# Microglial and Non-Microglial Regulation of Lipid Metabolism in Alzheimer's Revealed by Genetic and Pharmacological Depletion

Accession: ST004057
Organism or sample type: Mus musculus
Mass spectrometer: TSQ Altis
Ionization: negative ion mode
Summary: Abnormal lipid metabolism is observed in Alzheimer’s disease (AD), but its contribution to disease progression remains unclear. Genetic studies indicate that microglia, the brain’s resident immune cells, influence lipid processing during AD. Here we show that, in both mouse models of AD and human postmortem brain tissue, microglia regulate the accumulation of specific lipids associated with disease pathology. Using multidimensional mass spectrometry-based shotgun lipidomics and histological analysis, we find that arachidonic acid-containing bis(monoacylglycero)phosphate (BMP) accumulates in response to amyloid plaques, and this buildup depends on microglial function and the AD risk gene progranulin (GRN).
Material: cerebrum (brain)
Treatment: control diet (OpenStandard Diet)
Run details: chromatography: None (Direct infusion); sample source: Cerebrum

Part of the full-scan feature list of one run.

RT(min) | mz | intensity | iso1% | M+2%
0.05 | 896.1 | 6.8e4 | - | -
0.05 | 867.2 | 5.4e4 | - | -
0.05 | 893.0 | 5.0e4 | - | -
0.07 | 673.5 | 1.1e5 | - | -
0.07 | 620.7 | 9.4e4 | - | -
0.07 | 724.0 | 8.2e4 | - | -
0.08 | 733.0 | 8.0e4 | - | -
0.08 | 681.4 | 7.9e4 | - | -
0.08 | 955.3 | 7.0e4 | - | -
0.08 | 962.9 | 6.6e4 | - | -
0.08 | 911.0 | 6.4e4 | - | -
0.08 | 771.0 | 5.9e4 | - | -
0.09 | 668.7 | 1.0e5 | - | -
0.09 | 844.9 | 8.8e4 | - | -
0.09 | 965.9 | 8.0e4 | - | -
0.09 | 897.8 | 7.6e4 | - | -
0.09 | 873.8 | 6.5e4 | - | -
0.09 | 714.4 | 6.2e4 | - | -
0.09 | 643.4 | 6.1e4 | - | -
0.09 | 941.3 | 6.1e4 | - | -
0.09 | 978.6 | 4.5e4 | - | -
0.11 | 934.5 | 8.6e4 | - | -
0.11 | 663.5 | 7.0e4 | - | -
0.11 | 919.1 | 6.1e4 | - | -
0.11 | 974.8 | 5.1e4 | - | -
0.11 | 811.9 | 4.8e4 | - | -
0.11 | 801.7 | 4.1e4 | - | -
0.12 | 924.7 | 7.8e4 | - | -
0.12 | 878.0 | 7.2e4 | - | -
0.12 | 910.4 | 5.7e4 | - | -
0.12 | 823.1 | 5.4e4 | - | -
0.13 | 916.8 | 4.7e4 | - | -
0.15 | 600.8 | 8.9e4 | - | -
0.15 | 889.9 | 6.9e4 | - | -
0.15 | 915.1 | 6.3e4 | - | -
0.15 | 996.0 | 5.8e4 | - | -
0.15 | 973.0 | 5.7e4 | - | -
0.15 | 946.4 | 5.2e4 | - | -
0.16 | 674.3 | 7.9e4 | - | -
0.16 | 875.2 | 5.1e4 | - | -
0.16 | 785.1 | 4.8e4 | - | -
0.17 | 685.8 | 9.3e4 | - | -
0.17 | 679.5 | 9.2e4 | - | -
0.17 | 791.9 | 8.0e4 | - | -
0.17 | 738.6 | 7.6e4 | - | -
0.17 | 863.5 | 7.5e4 | - | -
0.17 | 676.3 | 6.7e4 | - | -
0.17 | 757.4 | 6.1e4 | - | -
0.17 | 930.8 | 5.9e4 | - | -
0.17 | 984.6 | 5.9e4 | - | -
0.17 | 895.9 | 5.9e4 | - | -
0.17 | 908.8 | 5.1e4 | - | -
0.17 | 951.4 | 4.9e4 | - | -
0.17 | 829.3 | 3.2e4 | - | -
0.19 | 700.1 | 1.0e5 | - | -
0.19 | 685.0 | 9.4e4 | - | -
0.19 | 702.3 | 9.0e4 | - | -
0.19 | 713.2 | 8.5e4 | - | -
0.19 | 796.1 | 8.2e4 | - | -
0.19 | 617.0 | 7.8e4 | - | -
0.19 | 637.9 | 7.8e4 | - | -
0.19 | 802.7 | 7.7e4 | - | -
0.19 | 660.8 | 7.1e4 | - | -
0.19 | 605.5 | 6.9e4 | - | -
0.19 | 998.5 | 6.8e4 | - | -
0.19 | 704.1 | 6.7e4 | - | -
0.19 | 633.2 | 6.6e4 | - | -
0.19 | 682.1 | 6.3e4 | - | -
0.19 | 689.7 | 6.1e4 | - | -
0.19 | 977.7 | 5.3e4 | - | -
0.20 | 671.0 | 9.5e4 | - | -
0.20 | 744.8 | 8.9e4 | - | -
0.20 | 657.9 | 8.7e4 | - | -
0.20 | 610.0 | 8.3e4 | - | -
0.20 | 730.6 | 8.0e4 | - | -
0.20 | 840.9 | 7.7e4 | - | -
0.20 | 711.1 | 6.1e4 | - | -
0.20 | 843.3 | 6.0e4 | - | -
0.20 | 931.1 | 5.8e4 | - | -
0.20 | 940.5 | 4.8e4 | - | -
0.20 | 993.9 | 4.7e4 | - | -
0.21 | 641.5 | 9.4e4 | - | -
0.21 | 806.8 | 8.0e4 | - | -
0.21 | 672.2 | 7.7e4 | - | -
0.21 | 915.5 | 6.4e4 | - | -
0.21 | 666.0 | 6.4e4 | - | -
0.21 | 975.3 | 6.0e4 | - | -
0.21 | 786.1 | 5.9e4 | - | -
0.21 | 947.9 | 5.4e4 | - | -
0.21 | 928.9 | 5.2e4 | - | -
0.21 | 803.2 | 5.1e4 | - | -
0.21 | 923.5 | 5.0e4 | - | -
0.23 | 752.4 | 1.1e5 | - | -
0.23 | 738.2 | 9.7e4 | - | -
0.23 | 706.4 | 7.5e4 | - | -
0.23 | 950.1 | 7.2e4 | 65 | -
0.23 | 953.7 | 7.1e4 | - | -
0.23 | 824.9 | 6.9e4 | - | -
0.23 | 719.2 | 6.4e4 | - | -
0.23 | 688.8 | 5.9e4 | - | -
0.23 | 911.5 | 5.4e4 | - | -
0.23 | 865.8 | 4.8e4 | - | -
0.24 | 838.5 | 1.0e5 | - | -
0.24 | 722.6 | 1.0e5 | - | -
0.24 | 754.3 | 9.4e4 | - | -
0.24 | 942.8 | 7.7e4 | - | -
0.24 | 909.6 | 6.8e4 | - | -
0.24 | 733.6 | 6.5e4 | - | -
0.24 | 905.0 | 6.5e4 | - | -
0.24 | 666.5 | 6.4e4 | - | -
0.24 | 667.4 | 6.3e4 | - | -
0.24 | 842.0 | 6.2e4 | - | -
0.24 | 856.1 | 6.0e4 | - | -
0.24 | 973.8 | 5.5e4 | - | -
0.24 | 881.3 | 4.9e4 | - | -
0.24 | 975.7 | 4.5e4 | - | -
0.25 | 645.2 | 1.0e5 | - | -
0.25 | 743.6 | 1.0e5 | - | -
0.25 | 656.9 | 9.4e4 | - | -
0.25 | 659.7 | 9.3e4 | - | -
0.25 | 789.7 | 9.1e4 | - | -
0.25 | 742.7 | 8.7e4 | - | -
0.25 | 632.1 | 7.8e4 | - | -
0.25 | 714.2 | 7.1e4 | - | -
0.25 | 890.3 | 6.5e4 | - | -
0.25 | 735.2 | 6.3e4 | - | -
0.25 | 920.9 | 6.0e4 | - | -
0.25 | 805.8 | 5.9e4 | - | -
0.25 | 894.6 | 5.9e4 | - | -
0.25 | 977.4 | 5.6e4 | - | -
0.25 | 958.9 | 5.5e4 | - | -
0.27 | 749.5 | 1.2e5 | - | -
0.27 | 678.1 | 1.1e5 | - | -
0.27 | 862.1 | 8.9e4 | - | -
0.27 | 777.7 | 8.5e4 | - | -
0.27 | 628.7 | 8.4e4 | - | -
0.27 | 832.8 | 7.9e4 | - | -
0.27 | 822.0 | 6.9e4 | - | -
0.27 | 979.9 | 6.4e4 | - | -
0.27 | 859.9 | 5.9e4 | - | -
0.27 | 976.7 | 5.4e4 | - | -
0.27 | 936.9 | 5.4e4 | - | -
0.27 | 877.4 | 5.1e4 | - | -
0.28 | 773.4 | 1.1e5 | - | -
0.28 | 763.4 | 9.4e4 | - | -
0.28 | 661.4 | 8.4e4 | - | -
0.28 | 610.3 | 7.5e4 | - | -
0.28 | 869.4 | 7.1e4 | - | -
0.28 | 625.2 | 6.8e4 | - | -
0.28 | 758.5 | 6.7e4 | - | -
0.28 | 732.3 | 6.6e4 | - | -
0.28 | 712.6 | 6.5e4 | - | -
0.28 | 689.3 | 6.5e4 | - | -
0.28 | 783.1 | 6.4e4 | - | -
0.28 | 798.9 | 6.3e4 | - | -
0.28 | 905.5 | 6.1e4 | - | -
0.28 | 937.7 | 5.2e4 | - | -
0.28 | 787.1 | 4.4e4 | - | -
0.28 | 936.6 | 3.3e4 | - | -
0.29 | 619.3 | 1.0e5 | - | -
0.29 | 609.4 | 9.4e4 | - | -
0.29 | 605.8 | 8.5e4 | - | -
0.29 | 643.7 | 7.7e4 | - | -
0.29 | 837.2 | 7.5e4 | - | -
0.29 | 636.4 | 7.4e4 | - | -
0.29 | 754.0 | 7.0e4 | - | -
0.29 | 909.1 | 6.7e4 | - | -
0.29 | 782.8 | 6.4e4 | - | -
0.29 | 732.2 | 5.7e4 | - | -
0.31 | 608.1 | 9.0e4 | - | -
0.31 | 725.4 | 8.3e4 | - | -
0.31 | 717.0 | 7.8e4 | - | -
0.31 | 881.9 | 7.6e4 | - | -
0.31 | 995.6 | 6.2e4 | - | -
0.31 | 867.6 | 5.8e4 | - | -
0.31 | 985.6 | 5.8e4 | - | -
0.31 | 873.0 | 5.2e4 | - | -
0.31 | 871.9 | 4.8e4 | - | -
0.31 | 950.5 | 4.6e4 | - | -
0.31 | 999.3 | 4.6e4 | - | -
0.32 | 692.8 | 1.0e5 | - | -
0.32 | 888.4 | 9.2e4 | - | -
0.32 | 623.2 | 9.0e4 | - | -
0.32 | 940.8 | 8.1e4 | - | -
0.32 | 714.8 | 6.7e4 | - | -
0.32 | 781.3 | 5.4e4 | - | -
0.33 | 618.2 | 8.4e4 | - | -
0.33 | 645.9 | 7.9e4 | - | -
0.33 | 765.7 | 7.7e4 | - | -
0.33 | 735.5 | 7.6e4 | - | -
0.33 | 918.8 | 6.1e4 | - | -
0.33 | 852.9 | 5.5e4 | - | -
0.33 | 935.1 | 5.4e4 | - | -
0.33 | 982.4 | 5.2e4 | - | -
0.33 | 953.0 | 4.9e4 | - | -
0.33 | 974.2 | 4.4e4 | - | -
0.35 | 636.9 | 9.1e4 | - | -
0.35 | 670.6 | 7.7e4 | - | -
0.35 | 624.4 | 7.0e4 | - | -
0.35 | 674.3 | 6.9e4 | - | -
0.35 | 928.6 | 5.4e4 | 92 | -
0.35 | 829.8 | 5.3e4 | - | -
0.35 | 825.4 | 5.3e4 | - | -
0.35 | 911.0 | 5.3e4 | - | -
0.35 | 922.0 | 5.0e4 | - | -
0.36 | 885.6 | 2.2e5 | - | -
0.36 | 788.2 | 1.1e5 | - | -
0.36 | 768.2 | 9.7e4 | - | -
0.36 | 656.4 | 8.5e4 | - | -
0.36 | 820.4 | 7.5e4 | - | -
0.36 | 805.4 | 6.3e4 | - | -
0.36 | 975.2 | 6.2e4 | - | -
0.36 | 955.9 | 6.0e4 | - | -
0.36 | 971.6 | 5.7e4 | - | -
0.36 | 873.3 | 5.6e4 | - | -
0.36 | 923.0 | 5.5e4 | - | -
0.36 | 984.4 | 5.3e4 | - | -
0.37 | 842.5 | 8.2e4 | - | -
0.37 | 784.2 | 7.1e4 | - | -
0.37 | 650.6 | 6.1e4 | - | -
0.37 | 947.2 | 5.0e4 | - | -
0.39 | 693.4 | 1.2e5 | - | -
0.39 | 661.0 | 1.1e5 | - | -
0.39 | 617.7 | 9.2e4 | - | -
0.39 | 846.5 | 9.0e4 | - | -
0.39 | 671.6 | 8.3e4 | - | -
0.39 | 641.8 | 8.2e4 | - | -
0.39 | 785.1 | 6.8e4 | - | -
0.39 | 854.9 | 6.5e4 | - | -
0.39 | 872.5 | 5.9e4 | - | -
0.39 | 918.2 | 5.3e4 | - | -
0.39 | 910.2 | 5.3e4 | - | -
0.40 | 720.0 | 1.1e5 | - | -
0.40 | 700.5 | 1.1e5 | - | -
0.40 | 793.5 | 9.4e4 | - | -
0.40 | 665.9 | 9.1e4 | - | -
0.40 | 786.6 | 9.1e4 | - | -
0.40 | 675.8 | 8.8e4 | - | -
0.40 | 681.3 | 8.6e4 | - | -
0.40 | 691.4 | 8.3e4 | - | -
0.40 | 891.6 | 8.0e4 | - | -
0.40 | 635.9 | 7.2e4 | - | -
0.40 | 859.7 | 6.1e4 | - | -
0.40 | 954.8 | 5.8e4 | - | -
0.40 | 711.9 | 5.7e4 | - | -
0.40 | 992.1 | 4.8e4 | - | -
0.40 | 996.4 | 4.3e4 | - | -
0.41 | 601.2 | 1.0e5 | - | -
0.41 | 760.5 | 9.2e4 | - | -
0.41 | 723.6 | 8.7e4 | - | -
0.41 | 726.0 | 8.5e4 | - | -
0.41 | 815.5 | 8.1e4 | - | -
0.41 | 606.0 | 7.1e4 | - | -
0.41 | 706.7 | 6.8e4 | - | -
0.41 | 895.1 | 6.1e4 | - | -
0.41 | 652.2 | 5.9e4 | - | -
0.41 | 959.6 | 5.8e4 | - | -
0.41 | 780.2 | 5.5e4 | - | -
0.41 | 973.3 | 5.4e4 | - | -
0.41 | 698.3 | 5.2e4 | - | -
0.41 | 972.6 | 5.1e4 | - | -
0.41 | 963.9 | 4.2e4 | - | -
0.43 | 844.3 | 9.6e4 | - | -
0.43 | 638.9 | 9.5e4 | - | -
0.43 | 885.1 | 9.3e4 | - | -
0.43 | 664.8 | 8.3e4 | - | -
0.43 | 729.9 | 6.9e4 | - | -
0.43 | 856.2 | 6.6e4 | - | -
0.43 | 957.6 | 5.8e4 | - | -
0.43 | 932.7 | 5.0e4 | - | -
0.44 | 750.6 | 1.7e5 | - | -
0.44 | 888.6 | 1.5e5 | - | -
0.44 | 727.2 | 1.0e5 | - | -
0.44 | 877.1 | 8.9e4 | - | -
0.44 | 684.9 | 8.7e4 | - | -
0.44 | 862.3 | 8.5e4 | - | -
0.44 | 913.6 | 7.6e4 | 92 | -
0.44 | 829.0 | 7.2e4 | - | -
0.44 | 852.9 | 7.0e4 | - | -
0.44 | 807.4 | 6.8e4 | - | -
0.44 | 707.5 | 6.8e4 | - | -
0.44 | 937.2 | 6.4e4 | - | -
0.44 | 958.1 | 6.4e4 | 88 | -
0.44 | 783.8 | 6.2e4 | - | -
0.44 | 919.5 | 4.0e4 | - | -
0.45 | 684.0 | 1.2e5 | - | -
0.45 | 738.9 | 1.0e5 | - | -
0.45 | 677.1 | 9.1e4 | - | -
0.45 | 743.4 | 8.6e4 | - | -
0.45 | 720.5 | 7.9e4 | - | -
0.45 | 819.0 | 7.9e4 | 74 | -
0.45 | 704.5 | 7.3e4 | - | -
0.45 | 821.9 | 6.9e4 | - | -
0.45 | 722.2 | 6.8e4 | - | -
0.45 | 903.4 | 6.6e4 | - | -
0.45 | 960.1 | 5.6e4 | - | -
0.45 | 902.9 | 5.0e4 | - | -
0.45 | 979.5 | 4.3e4 | - | -
0.47 | 607.1 | 1.1e5 | - | -
0.47 | 630.9 | 9.9e4 | - | -
0.47 | 603.7 | 9.6e4 | - | -
0.47 | 701.7 | 8.9e4 | - | -
0.47 | 744.1 | 8.5e4 | - | -
0.47 | 675.3 | 8.1e4 | - | -
0.47 | 857.1 | 7.7e4 | - | -
0.47 | 908.2 | 6.7e4 | - | -
0.47 | 853.8 | 6.2e4 | - | -
0.47 | 873.9 | 5.4e4 | - | -
0.47 | 691.8 | 5.2e4 | - | -
0.47 | 942.1 | 5.0e4 | - | -
0.47 | 852.0 | 4.7e4 | - | -
0.47 | 997.5 | 4.6e4 | - | -
0.48 | 796.2 | 1.0e5 | - | -
0.48 | 694.8 | 9.6e4 | - | -
0.48 | 749.0 | 9.4e4 | - | -
0.48 | 906.0 | 9.0e4 | - | -
0.48 | 633.8 | 8.4e4 | - | -
0.48 | 699.4 | 7.9e4 | - | -
0.48 | 943.2 | 7.0e4 | - | -
0.48 | 669.5 | 6.9e4 | - | -
0.48 | 692.4 | 6.7e4 | - | -
0.48 | 641.3 | 6.3e4 | - | -
0.48 | 839.0 | 6.3e4 | - | -
0.48 | 656.6 | 5.9e4 | - | -
0.48 | 899.7 | 5.5e4 | - | -
0.48 | 916.6 | 5.5e4 | - | -
0.48 | 853.5 | 3.9e4 | - | -
0.49 | 722.5 | 1.1e5 | - | -
0.49 | 734.2 | 9.1e4 | - | -
0.49 | 798.6 | 8.7e4 | - | -
0.49 | 870.4 | 7.6e4 | - | -
0.49 | 652.6 | 7.1e4 | - | -
0.49 | 639.5 | 6.9e4 | - | -
0.49 | 943.9 | 6.8e4 | 87 | -
0.49 | 858.0 | 6.7e4 | - | -
0.49 | 820.9 | 6.5e4 | - | -
0.49 | 922.4 | 5.9e4 | - | -
0.49 | 962.4 | 5.1e4 | - | -
0.49 | 983.9 | 5.0e4 | - | -
0.51 | 777.9 | 8.3e4 | - | -
0.51 | 631.7 | 8.1e4 | - | -
0.51 | 893.9 | 7.8e4 | - | -
0.51 | 736.0 | 7.4e4 | - | -
0.51 | 677.6 | 7.2e4 | - | -
0.51 | 946.6 | 6.9e4 | - | -
0.51 | 615.6 | 6.6e4 | - | -
0.51 | 955.3 | 6.6e4 | - | -
0.51 | 980.3 | 6.4e4 | - | -
0.51 | 910.1 | 6.4e4 | - | -
0.51 | 907.5 | 6.1e4 | - | -
0.51 | 974.6 | 6.1e4 | - | -
0.51 | 957.0 | 5.7e4 | - | -
0.51 | 876.2 | 5.7e4 | - | -
0.51 | 648.1 | 5.7e4 | - | -
0.51 | 830.8 | 5.6e4 | - | -
0.51 | 970.4 | 4.7e4 | - | -
0.52 | 659.4 | 1.2e5 | - | -
0.52 | 738.3 | 9.4e4 | - | -
0.52 | 846.9 | 8.7e4 | - | -
0.52 | 602.6 | 8.4e4 | - | -
0.52 | 720.9 | 6.8e4 | - | -
0.52 | 813.9 | 6.4e4 | - | -
0.52 | 654.1 | 6.3e4 | - | -
0.52 | 855.5 | 5.8e4 | - | -
0.52 | 623.5 | 5.3e4 | - | -
0.52 | 958.6 | 4.9e4 | - | -
0.53 | 672.0 | 1.1e5 | - | -
0.53 | 820.5 | 8.8e4 | - | -
0.53 | 650.0 | 7.5e4 | - | -
0.53 | 806.9 | 6.9e4 | - | -
0.53 | 931.4 | 6.8e4 | - | -
0.53 | 874.3 | 6.7e4 | 59 | -
0.53 | 813.0 | 5.9e4 | - | -
0.53 | 801.7 | 5.8e4 | - | -
0.53 | 878.2 | 5.8e4 | - | -
0.53 | 954.3 | 5.6e4 | - | -
0.53 | 887.3 | 5.5e4 | - | -
0.53 | 953.1 | 4.9e4 | - | -
0.53 | 972.2 | 3.6e4 | - | -
0.55 | 709.4 | 1.1e5 | - | -
0.55 | 703.0 | 7.8e4 | - | -
0.55 | 770.7 | 7.1e4 | - | -
0.55 | 665.6 | 6.7e4 | - | -
0.55 | 926.0 | 5.7e4 | - | -
0.55 | 923.8 | 5.6e4 | - | -
0.55 | 999.3 | 4.5e4 | - | -
0.55 | 983.5 | 3.1e4 | - | -
0.56 | 600.8 | 1.6e5 | - | -
0.56 | 845.6 | 1.1e5 | - | -
0.56 | 606.7 | 9.5e4 | - | -
0.56 | 860.4 | 8.9e4 | - | -
0.56 | 605.8 | 8.9e4 | - | -
0.56 | 823.5 | 8.2e4 | - | -
0.56 | 676.1 | 7.2e4 | - | -
0.56 | 912.6 | 7.1e4 | 78 | -
0.56 | 652.2 | 7.0e4 | - | -
0.56 | 946.0 | 6.9e4 | - | -
0.56 | 989.2 | 6.1e4 | - | -
0.56 | 697.7 | 5.8e4 | - | -
0.56 | 961.9 | 5.2e4 | - | -
